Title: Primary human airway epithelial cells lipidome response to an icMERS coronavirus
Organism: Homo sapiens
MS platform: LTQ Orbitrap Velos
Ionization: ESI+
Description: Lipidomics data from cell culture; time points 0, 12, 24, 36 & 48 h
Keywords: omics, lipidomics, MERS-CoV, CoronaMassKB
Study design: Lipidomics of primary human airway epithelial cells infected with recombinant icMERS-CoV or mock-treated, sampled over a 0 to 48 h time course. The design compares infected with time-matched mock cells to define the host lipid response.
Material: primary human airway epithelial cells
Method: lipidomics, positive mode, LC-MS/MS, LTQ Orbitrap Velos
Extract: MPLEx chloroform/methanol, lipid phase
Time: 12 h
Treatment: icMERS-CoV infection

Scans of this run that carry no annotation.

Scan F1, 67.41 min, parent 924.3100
(206.9992 29);(221.1047 55);(222.1680 42);(223.0501 38);(283.1328 25)
(295.0975 64);(296.1163 55);(297.1269 57);(369.1467 67);(370.1746 59)
(371.2361 100);(372.1943 27);(373.2413 25);(907.1113 57)

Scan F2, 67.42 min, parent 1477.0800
(601.6938 38);(602.6967 45);(848.0278 19);(849.6038 43);(850.6531 23)
(873.6078 63);(874.6675 48);(875.7113 100);(876.6185 77);(877.5918 28)
(900.7936 25);(901.7023 57);(902.6769 56);(904.6561 20)

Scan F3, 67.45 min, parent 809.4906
(264.2950 8);(265.2976 4);(340.0648 15);(417.4571 50);(435.4895 100)
(500.6544 2);(526.6815 7);(527.6981 5);(528.6990 9);(529.6435 8)
(749.7502 3);(750.7050 8);(791.9442 11);(792.5895 17)

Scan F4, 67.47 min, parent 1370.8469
(654.7617 59);(717.7669 75);(731.6181 60);(740.5309 59);(769.6193 66)
(785.8873 57);(849.8566 56);(851.6719 53);(1062.9755 78);(1090.4019 76)
(1257.2267 59);(1335.8413 52);(1353.7799 65);(1354.4883 100)

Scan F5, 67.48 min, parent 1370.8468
(521.8787 41);(715.5887 44);(742.7015 64);(744.7236 49);(755.1544 53)
(783.7025 49);(784.9368 59);(796.9604 100);(1117.0490 47);(1119.8807 64)
(1176.8884 44);(1309.6171 47);(1352.3872 63);(1353.1835 95)

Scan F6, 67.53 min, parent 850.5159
(106.8899 11);(146.9822 15);(168.1281 11);(184.0735 100);(253.2918 10)
(255.2317 33);(270.8248 12);(274.9688 69);(283.2640 42);(420.7024 12)
(441.4432 12);(576.5063 53);(667.6212 30);(791.5982 20)

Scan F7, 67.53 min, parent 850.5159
(311.3449 8);(567.7295 9);(568.6758 7);(575.6013 7);(576.6091 84)
(665.8069 15);(709.8806 13);(763.5839 12);(791.6591 100);(807.7063 14)
(815.3031 10);(832.3021 25);(833.0519 46);(833.9258 12)

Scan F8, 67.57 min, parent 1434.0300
(547.7841 34);(585.8398 100);(732.5952 34);(841.6613 69);(899.5090 47)
(1065.4403 70);(1153.8860 33);(1211.9619 44);(1328.1449 34);(1330.7133 43)
(1354.6716 55);(1374.5416 35);(1398.8881 46);(1416.4878 42)

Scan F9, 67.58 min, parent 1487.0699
(603.8143 65);(872.7511 66);(882.8370 83);(884.7761 69);(885.6437 94)
(886.6566 71);(887.5062 94);(893.6458 91);(898.6815 77);(899.6808 100)
(1358.1749 63);(1426.5690 85);(1469.4329 76);(1470.2040 77)

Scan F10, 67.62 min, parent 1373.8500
(534.6335 26);(761.6208 42);(771.6036 21);(966.1171 18);(1055.6809 25)
(1117.6967 27);(1128.8822 18);(1212.1466 69);(1253.5074 23);(1283.4884 22)
(1300.6514 20);(1314.2108 28);(1355.4224 48);(1356.6342 100)

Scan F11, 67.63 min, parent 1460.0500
(604.7604 27);(853.6082 66);(856.6552 24);(867.9437 20);(871.6390 54)
(885.4362 100);(899.6742 36);(1152.7438 30);(1220.1689 24);(1275.6105 24)
(1281.4254 20);(1394.9847 19);(1400.2303 39);(1441.8899 60)

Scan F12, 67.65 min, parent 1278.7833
(605.8448 38);(650.5965 57);(667.5184 33);(674.5004 32);(693.6373 50)
(730.6915 31);(857.6958 40);(1027.9142 42);(1093.2915 51);(1200.6962 39)
(1218.5940 46);(1220.2238 77);(1261.4873 73);(1262.4419 100)

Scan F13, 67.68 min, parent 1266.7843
(325.2675 43);(326.1861 42);(339.1766 54);(429.3647 36);(533.8452 33)
(608.1529 49);(665.5865 53);(718.7139 30);(874.7998 32);(1016.6475 83)
(1094.7949 100);(1172.8647 30);(1249.5752 56);(1250.3805 39)

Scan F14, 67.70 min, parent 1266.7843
(325.2933 65);(429.3252 40);(533.3990 56);(547.3821 42);(561.4593 43)
(573.5986 38);(606.6887 100);(607.7897 43);(660.2462 45);(661.4380 57)
(1015.8513 91);(1093.8356 59);(1248.3383 55);(1249.4159 55)

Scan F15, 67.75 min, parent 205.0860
(121.1026 76);(135.1168 100);(139.0026 78)

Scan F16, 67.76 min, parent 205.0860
(130.1567 4);(149.1207 100);(160.2057 8);(164.0477 7);(188.1399 10)
(200.1913 4)

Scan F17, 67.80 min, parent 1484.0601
(603.7399 17);(604.7175 24);(605.6947 29);(606.7453 24);(853.6849 8)
(862.7113 12);(877.7161 18);(878.6339 44);(879.6627 100);(880.6741 76)
(881.6439 33);(906.7701 8);(1465.5902 7);(1466.4426 11)

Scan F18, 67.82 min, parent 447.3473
(85.0950 16);(99.0882 14);(139.0325 1);(141.0748 56);(141.9139 2)
(149.0980 5);(167.0261 2);(287.9218 2);(289.1504 100);(307.2343 30)
(429.5167 2);(430.4581 1);(431.2238 6)

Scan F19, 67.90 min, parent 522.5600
(272.2726 51);(300.4046 61);(504.6245 100)

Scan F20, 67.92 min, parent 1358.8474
(325.2689 87);(429.3347 100);(430.4789 39);(457.4433 54);(533.3924 64)
(534.4630 41);(561.5085 67);(637.4510 34);(770.7681 42);(821.9819 37)
(1029.8240 61);(1030.9604 41);(1186.1257 46);(1187.0204 45)

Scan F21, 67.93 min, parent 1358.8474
(325.2215 67);(429.3354 100);(457.3007 55);(483.3971 25);(533.4458 58)
(561.5217 50);(587.6011 36);(637.5376 49);(665.5658 33);(769.7225 29)
(1029.8149 28);(1107.0682 31);(1107.8744 70);(1185.9261 31)

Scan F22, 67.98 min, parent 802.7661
(184.0247 86);(518.5872 11);(520.6775 8);(522.7081 26);(531.5524 7)
(533.6337 12);(545.6751 6);(546.6238 5);(559.5914 5);(617.7676 8)
(661.7949 27);(759.6655 12);(784.9137 100);(785.9163 15)

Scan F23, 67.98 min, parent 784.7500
(95.0857 1);(121.1012 1);(135.1170 1);(184.0736 17);(247.2424 1)
(264.2689 100);(280.2638 6);(502.4992 25);(528.5145 4);(784.7529 4)

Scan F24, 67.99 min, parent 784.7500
(184.0416 2);(264.2785 43);(265.0371 2);(280.2737 2);(390.3382 1)
(500.5515 1);(502.5581 100);(503.2333 5);(520.5734 1);(528.5972 19)
(529.5608 1);(546.6127 1);(725.6230 1);(766.8032 2)

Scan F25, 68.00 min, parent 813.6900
(183.9867 100);(185.0433 3);(207.9797 2);(390.3631 12);(391.4034 6)
(446.6800 2);(529.4991 5);(530.6451 4);(531.6553 5);(557.6360 3)
(606.7025 3);(726.6516 4);(754.8438 3);(795.8110 44)

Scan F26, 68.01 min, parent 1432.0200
(542.6538 41);(589.7034 48);(824.3383 43);(839.6459 50);(853.4266 98)
(854.6230 63);(1052.7261 50);(1160.2805 51);(1228.4969 48);(1374.4862 52)
(1388.6559 44);(1413.5184 72);(1414.3699 100);(1415.1969 47)

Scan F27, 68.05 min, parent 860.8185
(184.0124 32);(264.2642 37);(526.7069 39);(554.6972 26);(578.6786 39)
(580.6600 28);(675.8031 37);(719.8671 21);(773.6039 32);(784.8782 100)
(801.4232 29);(802.8522 58);(842.9971 77);(843.9222 40)

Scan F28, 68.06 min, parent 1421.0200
(802.9125 15);(818.3885 17);(834.7419 21);(845.6223 19);(846.4518 19)
(859.5936 22);(874.5012 25);(1345.3044 17);(1361.4261 23);(1362.4335 24)
(1370.1992 16);(1375.8051 14);(1402.4376 23);(1403.2965 100)

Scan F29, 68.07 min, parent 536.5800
(281.1082 17);(503.2297 32);(504.2213 3);(519.1716 100);(520.2576 7)

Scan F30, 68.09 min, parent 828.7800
(184.0549 51);(522.6420 46);(540.8186 6);(546.6326 14);(572.7744 5)
(575.3413 9);(576.5425 8);(643.6918 9);(687.8280 39);(769.0140 8)
(770.8676 6);(783.9377 5);(810.9094 100);(811.8726 12)

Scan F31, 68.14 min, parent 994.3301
(106.8941 7);(149.0450 64);(167.0558 20);(221.0844 96);(225.0432 100)
(228.1256 4);(239.0950 71);(281.0515 25);(295.1036 26);(299.0620 51)
(313.1143 4);(355.0711 20);(359.0295 6);(780.5137 5)

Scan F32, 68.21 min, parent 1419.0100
(606.8395 24);(818.6610 30);(843.6766 48);(844.6409 29);(872.0074 30)
(872.7548 33);(1187.4231 27);(1258.1298 23);(1261.2317 25);(1271.3108 25)
(1378.6741 25);(1380.5228 28);(1401.0385 100);(1401.7144 86)

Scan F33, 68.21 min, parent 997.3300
(221.1346 52);(222.0618 35);(223.1016 21);(281.1377 26);(282.1587 29)
(295.1425 85);(296.1746 33);(297.1941 32);(369.2041 100);(370.1378 71)
(371.2287 50);(937.1866 22);(979.0831 44);(980.2958 47)

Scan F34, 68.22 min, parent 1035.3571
(448.3462 22);(462.3898 9);(476.3902 100);(490.4733 30);(504.3940 13)
(525.6963 11);(539.8523 9);(896.1907 12);(975.6428 12);(979.0504 9)
(993.4769 11);(1018.0542 48);(1019.1648 30);(1020.1112 13)

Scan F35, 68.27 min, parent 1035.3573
(448.4942 24);(496.6860 18);(511.7026 33);(524.7872 18);(525.6798 44)
(538.7240 56);(539.7817 25);(894.8385 18);(906.0154 23);(976.0469 31)
(1000.2570 35);(1001.8760 19);(1017.2219 80);(1018.0957 100)

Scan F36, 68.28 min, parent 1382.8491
(479.3710 21);(658.4350 13);(779.6658 20);(791.4166 16);(877.6022 16)
(1047.2472 21);(1118.9801 23);(1140.4014 19);(1178.3873 13);(1220.0079 16)
(1264.4659 15);(1323.3302 29);(1325.1652 15);(1366.3019 100)

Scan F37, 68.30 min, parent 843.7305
(184.0418 100);(184.8554 5);(545.5741 6);(546.6908 5);(573.6118 5)
(574.6786 8);(587.6672 5);(600.6819 6);(602.7241 9);(657.7007 6)
(658.6856 44);(825.1122 6);(825.9580 69);(826.9636 22)

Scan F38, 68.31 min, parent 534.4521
(296.3756 61);(516.6326 100);(517.5025 46)

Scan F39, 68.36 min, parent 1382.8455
(780.6707 18);(796.4978 16);(808.7799 26);(822.7964 21);(835.8945 27)
(836.5459 17);(1058.8693 21);(1064.9500 21);(1144.1534 19);(1321.3835 36)
(1322.4463 23);(1346.5352 30);(1364.4130 100);(1365.5234 86)

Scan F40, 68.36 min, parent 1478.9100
(575.7057 27);(601.7386 47);(602.6628 33);(603.6677 42);(629.6985 38)
(630.7449 32);(849.6746 69);(850.6948 70);(875.6282 80);(876.7010 56)
(877.6453 100);(878.6254 43);(903.7926 99);(904.7627 45)

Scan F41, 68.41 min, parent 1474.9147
(575.6501 41);(713.1245 40);(794.9971 57);(850.7139 75);(855.8651 46)
(873.6332 42);(875.5449 72);(876.7791 69);(899.7540 38);(901.7263 100)
(1201.0271 60);(1304.0709 49);(1392.2357 71);(1467.9988 64)

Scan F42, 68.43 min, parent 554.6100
(296.3317 20);(297.3351 27);(298.3383 4);(300.3264 2);(301.3299 3)
(535.6017 15);(536.6054 5);(554.6154 100)

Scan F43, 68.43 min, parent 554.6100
(535.8650 100);(536.8050 8)

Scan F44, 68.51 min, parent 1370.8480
(311.2503 54);(429.4070 76);(650.5392 49);(663.6689 51);(665.7753 50)
(769.6527 61);(781.6890 50);(900.6649 93);(991.2151 57);(1120.8824 100)
(1161.0991 53);(1199.1262 60);(1353.4727 57);(1354.5171 87)

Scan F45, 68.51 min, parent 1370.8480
(325.2063 100);(339.1953 38);(429.3648 67);(455.4227 53);(483.4894 46)
(533.3525 45);(649.3931 45);(665.6865 41);(689.6984 40);(691.5182 40)
(911.8229 37);(1119.8779 58);(1197.7877 56);(1353.4574 71)

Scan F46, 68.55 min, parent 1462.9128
(325.1914 50);(379.4696 31);(429.3846 100);(455.3917 33);(457.3883 38)
(587.5154 42);(589.7375 33);(849.4532 72);(861.7153 64);(863.6259 65)
(875.7157 64);(877.6969 67);(889.6864 42);(1213.0352 39)

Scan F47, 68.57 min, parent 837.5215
(95.0855 9);(97.1012 4);(109.1014 5);(146.9821 7);(184.0739 4)
(264.2689 100);(265.2722 30);(340.0052 9);(502.5007 4);(503.5007 4)
(554.5331 6);(555.5322 4);(654.6164 20);(778.6097 7)

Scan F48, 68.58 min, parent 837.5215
(264.2648 35);(340.0030 9);(445.5040 51);(463.5197 100);(502.5660 32)
(503.5720 12);(528.6304 19);(529.6593 11);(554.7136 33);(555.7183 14)
(777.7034 17);(778.8002 51);(819.1768 8);(820.3630 23)

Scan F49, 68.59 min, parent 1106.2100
(296.3312 4);(297.3343 3);(535.6008 2);(552.6080 51);(553.6113 100)
(554.6145 49)

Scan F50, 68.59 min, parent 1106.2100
(552.8032 51);(553.7556 100);(554.7040 50);(555.6393 1);(1106.1987 1)

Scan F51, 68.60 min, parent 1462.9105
(351.2456 84);(429.3474 73);(561.5457 89);(587.4095 91);(613.5775 48)
(637.5146 61);(665.6154 61);(691.6178 67);(847.7904 46);(869.4938 50)
(873.6866 51);(899.6423 82);(1211.9789 100);(1444.5625 54)

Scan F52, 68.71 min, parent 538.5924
(281.1630 8);(282.2996 19);(283.1253 6);(296.3702 13);(478.9310 5)
(505.2755 12);(520.9246 100);(521.7327 18)

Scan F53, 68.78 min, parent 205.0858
(106.8894 52);(121.1009 100);(130.1224 64);(135.1169 66);(149.1329 59)
(198.7972 46);(203.0843 68)

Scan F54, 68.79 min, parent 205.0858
(117.0762 4);(130.1483 7);(135.1730 12);(145.1460 15);(149.1468 100)
(161.1601 3);(163.9853 15);(169.2031 7);(177.1658 11);(200.1258 6)

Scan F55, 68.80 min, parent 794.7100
(493.5221 22);(494.4758 63);(495.4974 63);(521.5322 41);(522.5517 94)
(523.5443 100);(548.5802 35);(549.5435 50);(550.5624 21);(551.5757 32)
(576.6126 34);(577.5930 57);(605.6270 16);(777.8392 56)

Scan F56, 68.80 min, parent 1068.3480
(149.0450 54);(167.0557 21);(221.0845 89);(222.0856 17);(225.0431 100)
(226.0427 21);(239.0951 61);(240.0954 19);(281.0518 23);(295.1023 16)
(299.0617 52);(300.0617 18);(355.0712 7);(507.3347 8)

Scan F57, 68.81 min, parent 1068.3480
(149.0450 61);(167.0555 22);(207.0308 5);(221.0844 79);(225.0432 100)
(239.0951 48);(281.0517 23);(285.0110 9);(299.0623 52);(355.0723 5)
(491.3009 5);(505.3265 4);(507.3345 16);(971.4171 4)

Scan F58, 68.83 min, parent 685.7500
(132.1384 18);(133.1416 7);(221.0844 2);(225.0433 1);(342.0189 2)
(355.0705 3);(356.0712 3);(359.0287 4);(360.0292 4);(429.0888 3)
(430.0901 4);(552.6096 5);(553.6117 42);(554.6151 100)

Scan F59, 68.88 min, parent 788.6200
(184.0177 100);(184.9283 6);(264.2712 17);(265.2404 12);(502.5784 22)
(503.5740 46);(504.5739 13);(530.6361 3);(531.6285 6);(532.6693 3)
(552.7216 26);(603.6299 27);(769.8789 6);(770.8409 8)

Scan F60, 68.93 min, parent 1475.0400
(599.5520 23);(853.6852 30);(854.6051 80);(871.6193 77);(872.6132 100)
(881.5850 25);(882.6862 52);(883.5792 27);(900.2601 70);(901.0270 25)
(901.7688 25);(1220.9014 34);(1430.4692 22);(1457.4349 39)
